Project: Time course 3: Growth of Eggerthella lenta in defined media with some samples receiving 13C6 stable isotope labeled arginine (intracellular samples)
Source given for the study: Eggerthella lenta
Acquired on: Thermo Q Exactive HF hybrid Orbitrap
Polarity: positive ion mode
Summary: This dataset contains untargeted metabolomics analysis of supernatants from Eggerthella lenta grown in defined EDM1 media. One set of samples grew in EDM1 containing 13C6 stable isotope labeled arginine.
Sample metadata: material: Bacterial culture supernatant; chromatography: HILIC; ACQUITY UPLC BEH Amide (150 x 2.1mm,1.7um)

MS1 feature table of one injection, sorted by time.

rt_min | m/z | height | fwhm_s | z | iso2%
8.27 | 232.1408 | 1.2e5 | 2 | - | -
8.27 | 158.0238 | 8.5e4 | 4 | - | -
8.27 | 196.1547 | 7.8e4 | 19 | - | -
8.27 | 152.0475 | 7.2e4 | 37 | - | -
8.27 | 214.1327 | 5.5e4 | 17 | - | -
8.27 | 305.0699 | 5.4e4 | 8 | - | -
8.27 | 128.1072 | 5.4e4 | 15 | - | -
8.27 | 197.1687 | 5.2e4 | 3 | - | -
8.27 | 154.1340 | 4.8e4 | 26 | - | -
8.27 | 180.0034 | 4.5e4 | 7 | - | -
8.28 | 157.1701 | 1.5e5 | 5 | - | -
8.28 | 241.1293 | 1.2e5 | 3 | - | -
8.28 | 219.9908 | 1.1e5 | 10 | - | -
8.28 | 162.9072 | 5.1e4 | 15 | - | -
8.29 | 77.0389 | 6.3e5 | 2 | - | -
8.29 | 76.0394 | 1.3e5 | 8 | - | -
8.29 | 241.9722 | 6.2e4 | 13 | - | -
8.29 | 132.1076 | 5.5e4 | 6 | - | -
8.31 | 118.0886 | 8.1e4 | 8 | - | -
8.31 | 239.1111 | 5.0e4 | 3 | - | -
8.32 | 76.0394 | 5.8e5 | 4 | - | -
8.32 | 214.1483 | 3.7e5 | 10 | - | -
8.32 | 60.0446 | 3.5e5 | 29 | - | -
8.32 | 200.1030 | 9.4e4 | 4 | - | -
8.32 | 218.1265 | 8.3e4 | 4 | - | -
8.32 | 170.0965 | 7.1e4 | 8 | - | -
8.32 | 197.0904 | 6.9e4 | 3 | - | -
8.32 | 470.8120 | 4.6e4 | 7 | - | -
8.33 | 157.0974 | 8.1e5 | 2 | - | -
8.33 | 77.0389 | 7.3e5 | 4 | - | -
8.33 | 214.0740 | 5.3e5 | 55 | - | -
8.33 | 158.0813 | 4.5e5 | 2 | - | -
8.33 | 196.1803 | 2.3e5 | 18 | - | -
8.33 | 142.0976 | 1.0e5 | 5 | - | -
8.33 | 213.2075 | 8.7e4 | 11 | - | -
8.33 | 176.1047 | 8.3e4 | 2 | - | -
8.33 | 198.1960 | 8.3e4 | 7 | - | -
8.33 | 260.1511 | 6.6e4 | 29 | - | -
8.33 | 139.0867 | 5.8e4 | 4 | - | -
8.33 | 159.0266 | 5.3e4 | 14 | - | -
8.34 | 494.8121 | 2.3e5 | 3 | - | -
8.34 | 61.0399 | 1.1e5 | 48 | - | -
8.34 | 197.9466 | 5.4e4 | 4 | - | -
8.34 | 150.1127 | 5.2e4 | 13 | - | -
8.34 | 219.0480 | 4.8e4 | 21 | - | -
8.34 | 132.0954 | 4.8e4 | 6 | - | -
8.35 | 247.1290 | 3.7e5 | 4 | - | -
8.35 | 231.1029 | 6.4e4 | 17 | - | -
8.37 | 214.0637 | 1.4e5 | 5 | - | -
8.37 | 223.1661 | 1.3e5 | 4 | - | -
8.39 | 184.9855 | 1.6e5 | 22 | - | -
8.39 | 136.0619 | 1.5e5 | 56 | - | -
8.39 | 197.1680 | 9.6e4 | 9 | - | -
8.39 | 140.9958 | 8.2e4 | 56 | - | -
8.39 | 126.1027 | 4.9e4 | 20 | - | -
8.40 | 182.9853 | 4.4e5 | 31 | - | -
8.40 | 198.1769 | 2.4e5 | 14 | - | -
8.40 | 196.1615 | 2.1e5 | 14 | - | -
8.40 | 224.2007 | 1.9e5 | 61 | - | -
8.40 | 380.9515 | 5.1e4 | 3 | - | -
8.41 | 349.0139 | 4.1e5 | 4 | 1 | -
8.41 | 114.0915 | 3.5e5 | 105 | - | -
8.41 | 88.0758 | 2.3e5 | 67 | - | -
8.41 | 202.1226 | 1.7e5 | 62 | - | -
8.41 | 115.1230 | 1.3e5 | 27 | - | -
8.41 | 216.0810 | 1.2e5 | 6 | - | -
8.41 | 117.1023 | 9.4e4 | 31 | - | -
8.41 | 196.1560 | 9.3e4 | 10 | - | -
8.41 | 370.9956 | 7.4e4 | 3 | - | -
8.41 | 113.9638 | 7.4e4 | 21 | - | -
8.41 | 143.9592 | 6.2e4 | 17 | - | -
8.41 | 364.9881 | 5.9e4 | 3 | - | -
8.41 | 273.2537 | 4.9e4 | 3 | - | -
8.43 | 77.0389 | 7.4e5 | 8 | 1 | -
8.43 | 119.0686 | 3.6e5 | 112 | - | -
8.43 | 95.0492 | 2.8e5 | 58 | 1 | -
8.43 | 214.0672 | 2.4e5 | 12 | - | -
8.43 | 214.1156 | 1.7e5 | 6 | - | -
8.43 | 214.9773 | 9.4e4 | 11 | - | -
8.43 | 119.0856 | 6.6e4 | 17 | - | -
8.43 | 234.1153 | 4.8e4 | 14 | - | -
8.44 | 98.0714 | 9.7e4 | 58 | - | -
8.44 | 244.1400 | 7.9e4 | 3 | - | -
8.44 | 128.0820 | 5.0e4 | 7 | - | -
8.44 | 138.9955 | 4.6e4 | 30 | - | -
8.45 | 60.0446 | 3.5e5 | 4 | - | -
8.45 | 214.0333 | 3.4e5 | 32 | - | -
8.45 | 197.1681 | 7.6e4 | 11 | - | -
8.46 | 97.9689 | 1.1e5 | 27 | - | -
8.46 | 220.1704 | 5.8e4 | 26 | - | -
8.46 | 184.1814 | 5.1e4 | 22 | - | -
8.47 | 223.9882 | 8.0e4 | 51 | - | -
8.47 | 132.1076 | 6.0e4 | 5 | - | -
8.47 | 116.0748 | 6.0e4 | 14 | - | -
8.47 | 118.0884 | 5.6e4 | 5 | - | -
8.48 | 214.0597 | 9.3e4 | 4 | - | -
8.48 | 231.1297 | 7.3e4 | 11 | - | -
8.48 | 196.1870 | 5.5e4 | 6 | - | -
8.48 | 140.9618 | 5.0e4 | 8 | - | -
8.49 | 136.0217 | 5.4e4 | 20 | - | -
8.49 | 149.0268 | 5.1e4 | 4 | - | -
8.50 | 188.0349 | 1.3e5 | 6 | - | -
8.51 | 84.0444 | 7.3e5 | 2 | - | -
8.51 | 214.2112 | 4.6e4 | 15 | - | -
8.52 | 175.1191 | 3.4e5 | 3 | - | -
8.52 | 157.1085 | 1.2e5 | 4 | - | -
8.52 | 201.0978 | 9.0e4 | 2 | - | -
8.52 | 129.1388 | 5.9e4 | 4 | - | -
8.53 | 219.1221 | 6.2e5 | 3 | - | -
8.53 | 191.0408 | 2.5e5 | 4 | - | -
8.53 | 147.0685 | 1.7e5 | 5 | - | -
8.53 | 147.0821 | 1.5e5 | 6 | - | -
8.53 | 347.0649 | 1.4e5 | 3 | - | -
8.53 | 315.1278 | 1.2e5 | 3 | - | -
8.53 | 242.0228 | 1.1e5 | 4 | - | -
8.53 | 337.1096 | 7.1e4 | 2 | - | -
8.53 | 147.1090 | 6.3e4 | 2 | - | -
8.53 | 207.0138 | 6.0e4 | 2 | - | -
8.54 | 107.0704 | 9.9e4 | 55 | - | -
8.54 | 164.1365 | 7.4e4 | 58 | - | -
8.54 | 318.1120 | 7.0e4 | 5 | - | -
8.54 | 268.9834 | 5.5e4 | 3 | - | -
8.56 | 60.0446 | 6.6e5 | 6 | - | -
8.56 | 138.0915 | 1.5e5 | 62 | - | -
8.56 | 214.1359 | 5.6e4 | 5 | - | -
8.56 | 371.3159 | 4.7e4 | 30 | - | -
8.57 | 185.0326 | 5.6e5 | 2 | - | -
8.57 | 214.1495 | 3.0e5 | 5 | 1 | -
8.57 | 214.0344 | 2.9e5 | 5 | - | -
8.57 | 263.1239 | 2.3e5 | 4 | - | -
8.57 | 148.0740 | 2.1e5 | 6 | - | -
8.57 | 151.0479 | 1.4e5 | 5 | - | -
8.57 | 210.0591 | 1.3e5 | 14 | - | -
8.57 | 152.0319 | 1.2e5 | 5 | - | -
8.57 | 159.1211 | 7.3e4 | 30 | - | -
8.57 | 198.1237 | 6.5e4 | 15 | - | -
8.57 | 200.1642 | 6.2e4 | 10 | - | -
8.57 | 584.3571 | 6.2e4 | 20 | - | -
8.57 | 171.0766 | 5.1e4 | 7 | - | -
8.57 | 196.1211 | 4.9e4 | 4 | - | -
8.57 | 217.1293 | 4.6e4 | 8 | - | -
8.58 | 77.0389 | 6.4e5 | 4 | - | -
8.58 | 233.1067 | 6.0e5 | 5 | 1 | -
8.58 | 265.0121 | 4.7e5 | 6 | - | -
8.58 | 203.1140 | 4.6e5 | 3 | - | -
8.58 | 214.1122 | 3.0e5 | 5 | - | -
8.58 | 101.0710 | 2.9e5 | 5 | - | -
8.58 | 198.1768 | 2.3e5 | 5 | - | -
8.58 | 286.9938 | 2.2e5 | 7 | - | -
8.58 | 102.1278 | 1.8e5 | 13 | - | -
8.58 | 205.9747 | 1.7e5 | 10 | - | -
8.58 | 85.0478 | 1.2e5 | 3 | - | -
8.58 | 392.0368 | 1.1e5 | 3 | - | -
8.58 | 173.0920 | 1.1e5 | 5 | - | -
8.58 | 127.0867 | 8.5e4 | 8 | - | -
8.58 | 235.0018 | 7.8e4 | 5 | - | -
8.58 | 186.1127 | 7.6e4 | 2 | - | -
8.58 | 414.0182 | 6.3e4 | 7 | - | -
8.58 | 121.0649 | 5.8e4 | 19 | - | -
8.58 | 214.2049 | 5.6e4 | 28 | - | -
8.58 | 196.2216 | 5.5e4 | 5 | - | -
8.58 | 131.0472 | 5.5e4 | 7 | - | -
8.58 | 473.0340 | 5.0e4 | 5 | - | -
8.58 | 195.1225 | 5.0e4 | 18 | - | -
8.58 | 118.1227 | 4.8e4 | 17 | - | -
8.58 | 139.0503 | 4.8e4 | 11 | - | -
8.59 | 83.0604 | 3.6e5 | 4 | - | -
8.59 | 107.0470 | 2.7e5 | 3 | - | -
8.59 | 156.0769 | 2.6e5 | 5 | - | -
8.59 | 61.0480 | 2.3e5 | 3 | - | -
8.59 | 369.0467 | 2.3e5 | 5 | - | -
8.59 | 370.0546 | 2.2e5 | 4 | - | -
8.59 | 276.0045 | 2.0e5 | 3 | - | -
8.59 | 346.0095 | 1.9e5 | 4 | - | -
8.59 | 340.0457 | 1.9e5 | 4 | - | -
8.59 | 224.0595 | 1.2e5 | 5 | - | -
8.59 | 199.0154 | 1.2e5 | 3 | - | -
8.59 | 70.0289 | 1.0e5 | 4 | - | -
8.59 | 144.0058 | 8.7e4 | 3 | - | -
8.59 | 451.0523 | 8.3e4 | 3 | - | -
8.59 | 181.1391 | 5.5e4 | 5 | - | -
8.59 | 529.0164 | 5.4e4 | 5 | - | -
8.59 | 539.0015 | 4.8e4 | 3 | - | -
8.59 | 110.0713 | 4.7e4 | 2 | - | -
8.60 | 223.0751 | 3.7e5 | 5 | - | -
8.60 | 319.1325 | 2.2e5 | 3 | - | -
8.60 | 264.0044 | 1.5e5 | 6 | - | -
8.60 | 214.1168 | 1.5e5 | 13 | - | -
8.60 | 372.0550 | 1.4e5 | 5 | - | -
8.60 | 215.1053 | 1.3e5 | 19 | - | -
8.60 | 556.0946 | 6.5e4 | 3 | - | -
8.60 | 214.2110 | 5.1e4 | 4 | - | -
8.60 | 61.0416 | 4.8e4 | 2 | - | -
8.61 | 122.0813 | 1.3e5 | 9 | - | -
8.61 | 175.1078 | 1.2e5 | 5 | - | -
8.61 | 182.0926 | 9.9e4 | 4 | - | -
8.62 | 70.0652 | 4.5e5 | 14 | - | -
8.62 | 199.0695 | 1.7e5 | 8 | - | -
8.62 | 182.0817 | 1.1e5 | 5 | - | -
8.62 | 196.1558 | 8.7e4 | 8 | - | -
